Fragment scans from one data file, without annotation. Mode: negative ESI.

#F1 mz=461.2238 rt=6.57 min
| m/z | rel. int. |
|---|---|
| 461.225 | 100 |
| 392.154 | 22 |
| 305.109 | 27 |

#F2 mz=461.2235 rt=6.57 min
| m/z | rel. int. |
|---|---|
| 461.224 | 65 |
| 459.312 | 100 |

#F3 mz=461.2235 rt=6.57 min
| m/z | rel. int. |
|---|---|
| 461.297 | 8 |
| 461.224 | 100 |

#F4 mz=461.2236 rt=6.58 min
| m/z | rel. int. |
|---|---|
| 461.296 | 7 |
| 461.225 | 100 |

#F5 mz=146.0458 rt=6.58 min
| m/z | rel. int. |
|---|---|
| 146.046 | 100 |

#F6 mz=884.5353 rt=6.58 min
| m/z | rel. int. |
|---|---|
| 884.537 | 100 |
| 866.527 | 21 |
| 468.282 | 12 |
| 270.219 | 16 |
| 252.209 | 20 |
| 239.128 | 13 |
| 157.135 | 16 |
| 125.036 | 19 |
| 111.020 | 15 |
| 96.009 | 22 |

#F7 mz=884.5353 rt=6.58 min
| m/z | rel. int. |
|---|---|
| 884.536 | 100 |
| 270.219 | 19 |
| 252.209 | 21 |
| 157.135 | 19 |
| 125.036 | 23 |
| 96.009 | 22 |

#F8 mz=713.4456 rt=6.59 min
| m/z | rel. int. |
|---|---|
| 713.445 | 100 |

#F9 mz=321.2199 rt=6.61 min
| m/z | rel. int. |
|---|---|
| 321.220 | 100 |

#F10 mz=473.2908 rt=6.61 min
| m/z | rel. int. |
|---|---|
| 473.290 | 100 |
| 341.249 | 21 |

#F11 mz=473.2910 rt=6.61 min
| m/z | rel. int. |
|---|---|
| 473.291 | 100 |
| 442.305 | 30 |
| 441.301 | 89 |

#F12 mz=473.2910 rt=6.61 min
| m/z | rel. int. |
|---|---|
| 473.291 | 100 |
| 341.249 | 57 |

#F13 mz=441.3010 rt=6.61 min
| m/z | rel. int. |
|---|---|
| 441.305 | 81 |
| 96.960 | 100 |
| 79.957 | 11 |

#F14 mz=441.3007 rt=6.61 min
| m/z | rel. int. |
|---|---|
| 441.301 | 100 |

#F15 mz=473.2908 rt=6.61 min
| m/z | rel. int. |
|---|---|
| 473.291 | 100 |
| 341.249 | 28 |

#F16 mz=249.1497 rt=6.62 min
| m/z | rel. int. |
|---|---|
| 249.150 | 100 |
| 205.160 | 92 |

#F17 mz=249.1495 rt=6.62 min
| m/z | rel. int. |
|---|---|
| 249.150 | 100 |
| 205.160 | 17 |

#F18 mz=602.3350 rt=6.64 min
| m/z | rel. int. |
|---|---|
| 602.335 | 100 |

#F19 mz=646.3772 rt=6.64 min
| m/z | rel. int. |
|---|---|
| 646.377 | 68 |
| 604.341 | 7 |
| 603.338 | 36 |
| 602.335 | 100 |

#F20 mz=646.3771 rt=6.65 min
| m/z | rel. int. |
|---|---|
| 646.378 | 39 |
| 556.346 | 29 |
| 471.329 | 14 |
| 128.016 | 11 |
| 84.009 | 100 |

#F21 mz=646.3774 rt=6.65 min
| m/z | rel. int. |
|---|---|
| 471.329 | 10 |
| 128.016 | 8 |
| 84.009 | 100 |

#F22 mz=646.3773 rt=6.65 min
| m/z | rel. int. |
|---|---|
| 646.378 | 29 |
| 556.346 | 22 |
| 471.329 | 12 |
| 128.016 | 9 |
| 84.009 | 100 |

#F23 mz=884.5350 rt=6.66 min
| m/z | rel. int. |
|---|---|
| 884.535 | 100 |

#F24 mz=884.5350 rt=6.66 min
| m/z | rel. int. |
|---|---|
| 884.536 | 100 |
| 866.523 | 4 |
| 296.198 | 10 |
| 270.219 | 5 |
| 125.036 | 5 |

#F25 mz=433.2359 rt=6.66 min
| m/z | rel. int. |
|---|---|
| 433.236 | 100 |

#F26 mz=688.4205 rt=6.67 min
| m/z | rel. int. |
|---|---|
| 688.420 | 100 |
| 686.426 | 20 |

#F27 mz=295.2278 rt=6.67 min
| m/z | rel. int. |
|---|---|
| 295.228 | 100 |
| 98.956 | 12 |

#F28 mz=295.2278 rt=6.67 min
| m/z | rel. int. |
|---|---|
| 295.228 | 100 |
| 98.956 | 54 |

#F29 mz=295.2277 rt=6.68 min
| m/z | rel. int. |
|---|---|
| 295.228 | 100 |

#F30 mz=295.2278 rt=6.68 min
| m/z | rel. int. |
|---|---|
| 295.228 | 100 |
| 59.013 | 26 |
